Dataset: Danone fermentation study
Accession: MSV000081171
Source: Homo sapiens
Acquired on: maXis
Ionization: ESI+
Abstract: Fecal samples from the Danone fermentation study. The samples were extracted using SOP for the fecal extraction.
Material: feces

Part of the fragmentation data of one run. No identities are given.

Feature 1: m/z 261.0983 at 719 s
#	Mass	rel_int
1	143.1089	5334
2	154.9444	8223
3	178.9973	5997
4	206.9474	4888
5	232.9075	5776
6	237.9479	5997
7	237.9818	5109
8	238.9086	5776
9	238.9352	10000
10	242.9224	9551

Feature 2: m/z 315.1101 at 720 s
#	Mass	rel_int
1	105.0318	1013
2	149.0592	10000
3	150.0621	1309

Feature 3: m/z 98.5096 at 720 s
#	Mass	rel_int
1	87.0028	10000
2	96.0076	3332

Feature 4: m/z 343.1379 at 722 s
#	Mass	rel_int
1	91.0522	269
2	105.0337	2842
3	106.0360	446
4	162.9078	246
5	163.0335	316
6	163.0744	10000
7	164.0777	1001
8	240.0106	300
9	243.0078	308
10	318.8996	393

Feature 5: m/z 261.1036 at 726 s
#	Mass	rel_int
1	112.9890	8335
2	124.9585	4444
3	140.8461	8054
4	196.8958	5556
5	201.1358	10000
6	213.9795	6113
7	214.0625	9167
8	218.8691	5276
9	225.1409	5833
10	256.8820	6113

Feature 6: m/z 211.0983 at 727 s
#	Mass	rel_int
1	77.0376	284
2	78.0446	403
3	105.0326	3057
4	136.0855	462
5	149.0209	284
6	149.0581	10000
7	150.0625	1387
8	151.0603	427
9	170.9167	296
10	186.9540	320

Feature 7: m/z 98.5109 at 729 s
#	Mass	rel_int
1	80.9737	3846
2	87.0013	10000
3	87.0920	3539
4	96.0082	9232

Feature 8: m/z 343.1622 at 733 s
#	Mass	rel_int
1	105.0315	2944
2	112.1149	240
3	149.0615	567
4	162.8665	218
5	163.0746	10000
6	164.0788	1105
7	165.0800	211
8	267.0476	211
9	283.0275	349
10	340.8861	291

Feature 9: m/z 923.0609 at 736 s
#	Mass	rel_int
1	245.9346	1449
2	246.9216	1192
3	247.9291	2093
4	250.9150	1466
5	319.9345	1481
6	321.9285	3430
7	565.9567	2593
8	677.9802	5765
9	770.0022	1691
10	789.9969	10000

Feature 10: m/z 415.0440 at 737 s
#	Mass	rel_int
1	149.0598	10000
2	150.0607	1284
3	195.0089	842
4	213.0205	652
5	239.0029	969
6	255.1520	821
7	274.8258	652
8	283.0261	2737
9	369.0263	632
10	415.0486	4084

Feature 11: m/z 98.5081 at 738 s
#	Mass	rel_int
1	77.9988	2100
2	80.9740	1491
3	87.0025	10000
4	88.0045	1437
5	90.9451	1381

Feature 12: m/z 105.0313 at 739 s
#	Mass	rel_int
1	77.0366	6543
2	95.0483	2181
3	105.0322	10000

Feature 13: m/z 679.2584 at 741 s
#	Mass	rel_int
1	105.0295	615
2	242.0004	531
3	243.0986	627
4	337.1026	6128
5	338.1040	1122
6	339.1026	591
7	365.1380	10000
8	366.1390	2871
9	367.1453	531
10	487.9837	471

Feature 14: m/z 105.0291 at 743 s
#	Mass	rel_int
1	77.0390	2524
2	95.0472	2225
3	105.0316	10000

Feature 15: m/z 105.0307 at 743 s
#	Mass	rel_int
1	77.0370	1842
2	95.0506	1149
3	105.0317	10000

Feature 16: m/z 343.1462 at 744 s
#	Mass	rel_int
1	77.0374	207
2	105.0327	1581
3	160.9899	228
4	163.0750	10000
5	164.0791	1040
6	219.9358	271
7	283.0201	477
8	296.0621	221
9	322.3814	207
10	333.3774	221

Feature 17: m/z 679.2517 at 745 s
#	Mass	rel_int
1	105.0316	620
2	163.0753	862
3	337.1039	4282
4	338.0987	1392
5	365.1337	10000
6	366.1385	3933
7	410.8214	378
8	544.7519	378
9	565.5328	635
10	599.8134	378

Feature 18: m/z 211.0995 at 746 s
#	Mass	rel_int
1	79.0484	253
2	80.0496	472
3	105.0323	4314
4	106.0328	494
5	149.0586	10000
6	150.0635	1317
7	151.1120	296
8	165.0372	285
9	180.9024	318
10	188.9266	231

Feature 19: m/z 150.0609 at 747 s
#	Mass	rel_int
1	77.0409	663
2	95.0516	1145
3	95.0805	753
4	105.0323	10000
5	106.0354	4067
6	122.0164	482
7	123.9826	542
8	128.0245	1084
9	137.9408	813
10	150.0624	8371

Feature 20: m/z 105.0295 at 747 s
#	Mass	rel_int
1	77.0377	1670
2	95.0495	1462
3	105.0334	10000

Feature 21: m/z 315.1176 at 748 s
#	Mass	rel_int
1	105.0315	1083
2	149.0584	10000
3	150.0612	1232

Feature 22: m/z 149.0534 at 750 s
#	Mass	rel_int
1	105.0320	10000
2	126.9689	355
3	146.5545	564

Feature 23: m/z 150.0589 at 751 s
#	Mass	rel_int
1	95.0418	852
2	105.0341	10000
3	106.0296	1988
4	122.0140	1136
5	127.0350	568
6	128.0196	757
7	136.0260	852
8	146.0276	757
9	146.9787	1167
10	150.0627	6218

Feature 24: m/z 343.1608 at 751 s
#	Mass	rel_int
1	105.0322	2808
2	106.0369	679
3	149.0605	745
4	163.0741	10000
5	164.0797	1489
6	181.8870	283
7	238.9951	502
8	283.0181	332
9	310.8644	283
10	338.8195	283

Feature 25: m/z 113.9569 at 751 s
#	Mass	rel_int
1	90.9458	10000
2	100.9420	1671
3	108.9561	1433

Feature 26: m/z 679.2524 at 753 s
#	Mass	rel_int
1	243.1033	410
2	337.1043	6284
3	338.1055	1013
4	365.0827	377
5	365.1352	10000
6	366.0753	377
7	366.1366	2209
8	367.1357	690
9	459.5533	388
10	591.7783	410

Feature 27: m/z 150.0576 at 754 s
#	Mass	rel_int
1	78.0410	680
2	80.9419	460
3	89.0586	1118
4	95.0451	460
5	105.0327	10000
6	106.0384	504
7	122.0172	482
8	126.9757	899
9	132.0029	460
10	132.9197	943

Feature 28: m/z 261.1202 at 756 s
#	Mass	rel_int
1	105.0318	10000
2	107.0846	3635
3	116.9936	5000
4	136.9296	3635
5	197.9469	4544
6	199.0443	5226
7	214.9241	4318
8	219.0172	5909
9	231.0276	5226
10	238.9351	4091

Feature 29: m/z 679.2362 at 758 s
#	Mass	rel_int
1	118.0882	345
2	308.7552	314
3	337.1059	4038
4	337.1890	324
5	338.1087	795
6	365.1352	10000
7	366.1344	1328
8	400.7114	335
9	433.9271	377
10	666.9385	366

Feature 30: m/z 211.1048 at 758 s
#	Mass	rel_int
1	79.0530	330
2	89.0585	278
3	105.0327	5205
4	125.9863	392
5	129.0043	299
6	141.9590	309
7	149.0597	10000
8	150.0621	1855
9	170.9069	289
10	188.9200	299

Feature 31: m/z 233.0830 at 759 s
#	Mass	rel_int
1	105.0330	10000
2	160.9943	2626
3	164.0717	2033
4	188.9229	4151
5	193.0140	2033
6	193.9317	2033
7	197.0083	2118
8	209.0364	2458
9	209.0638	6271
10	211.9356	3050

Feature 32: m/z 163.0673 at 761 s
#	Mass	rel_int
1	90.9413	568
2	105.0317	10000
3	118.9454	633
4	134.9633	415
5	135.0235	589
6	139.9540	415
7	142.0180	459

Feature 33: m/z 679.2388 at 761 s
#	Mass	rel_int
1	297.0403	300
2	337.1060	3481
3	338.0668	292
4	338.1024	403
5	338.1227	309
6	365.1357	10000
7	366.1357	1707
8	367.1292	300
9	404.7284	292
10	662.0390	326

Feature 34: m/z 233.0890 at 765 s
#	Mass	rel_int
1	105.0328	10000
2	113.9636	3591
3	155.0707	1923
4	172.9634	2821
5	178.0932	2051
6	188.9344	2307
7	194.9452	1987
8	197.0098	2437
9	205.0128	2437
10	215.0169	2821

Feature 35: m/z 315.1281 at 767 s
#	Mass	rel_int
1	105.0326	1065
2	149.0585	10000
3	150.0614	1169

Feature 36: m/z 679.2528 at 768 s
#	Mass	rel_int
1	149.0681	360
2	251.9219	403
3	283.0251	360
4	337.0615	589
5	337.1029	4045
6	338.1050	622
7	365.1353	10000
8	366.1377	1930
9	367.1579	382
10	586.2836	556

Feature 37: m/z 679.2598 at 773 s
#	Mass	rel_int
1	149.0585	706
2	246.2001	291
3	329.3437	399
4	337.0607	640
5	337.1040	3987
6	338.1059	1121
7	365.1351	10000
8	366.1395	1478
9	367.1371	357
10	524.9974	332

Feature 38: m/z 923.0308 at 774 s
#	Mass	rel_int
1	247.9332	3704
2	321.9305	2292
3	341.9364	1547
4	433.9404	1818
5	545.9604	1397
6	565.9611	4369
7	657.9642	1656
8	677.9739	6040
9	789.9870	10000
10	790.9882	1370

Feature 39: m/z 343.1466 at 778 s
#	Mass	rel_int
1	101.0302	206
2	105.0340	1742
3	163.0749	10000
4	164.0776	1660
5	276.7931	250
